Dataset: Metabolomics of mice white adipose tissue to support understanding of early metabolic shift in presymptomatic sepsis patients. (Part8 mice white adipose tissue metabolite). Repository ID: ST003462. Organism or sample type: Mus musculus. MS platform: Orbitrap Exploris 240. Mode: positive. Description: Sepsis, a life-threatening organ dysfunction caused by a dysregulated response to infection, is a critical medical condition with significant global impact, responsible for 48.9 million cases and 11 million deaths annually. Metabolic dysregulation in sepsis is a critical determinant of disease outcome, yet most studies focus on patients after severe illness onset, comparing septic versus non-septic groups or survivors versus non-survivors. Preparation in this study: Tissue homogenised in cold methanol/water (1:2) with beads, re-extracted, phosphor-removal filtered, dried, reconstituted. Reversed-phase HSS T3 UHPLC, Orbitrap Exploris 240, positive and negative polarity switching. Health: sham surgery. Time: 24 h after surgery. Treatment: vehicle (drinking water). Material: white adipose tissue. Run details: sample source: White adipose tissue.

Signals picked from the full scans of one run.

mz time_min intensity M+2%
191.077 1.08 3.3e5 -
134.069 1.08 3.3e5 -
83.060 1.08 2.4e5 -
113.084 1.08 1.9e5 -
298.187 1.08 1.8e5 -
288.922 1.08 1.8e5 -
168.919 1.08 1.1e5 -
306.894 1.08 1.0e5 -
220.934 1.08 9.7e4 -
253.910 1.08 9.5e4 -
281.905 1.08 7.7e4 -
225.915 1.08 7.6e4 -
258.899 1.09 8.2e5 -
142.948 1.09 6.0e5 -
169.095 1.09 3.0e5 -
283.019 1.09 2.8e5 -
156.042 1.09 2.2e5 -
207.051 1.09 1.9e5 -
305.001 1.09 1.6e5 -
140.068 1.09 1.6e5 -
225.016 1.09 8.3e4 -
96.922 1.10 5.7e5 -
216.923 1.10 5.1e5 -
82.945 1.10 4.3e5 -
120.966 1.10 2.7e5 -
84.911 1.10 1.5e5 -
164.008 1.10 1.4e5 -
297.035 1.10 1.3e5 -
184.108 1.10 7.6e4 -
275.053 1.11 3.3e5 -
142.026 1.11 2.4e5 -
243.027 1.11 2.3e5 -
221.025 1.11 1.9e5 -
263.013 1.11 1.6e5 -
189.073 1.11 1.4e5 -
88.039 1.11 1.4e5 -
169.986 1.13 7.7e5 -
241.031 1.13 6.6e5 -
130.086 1.13 2.4e5 -
181.071 1.13 2.0e5 -
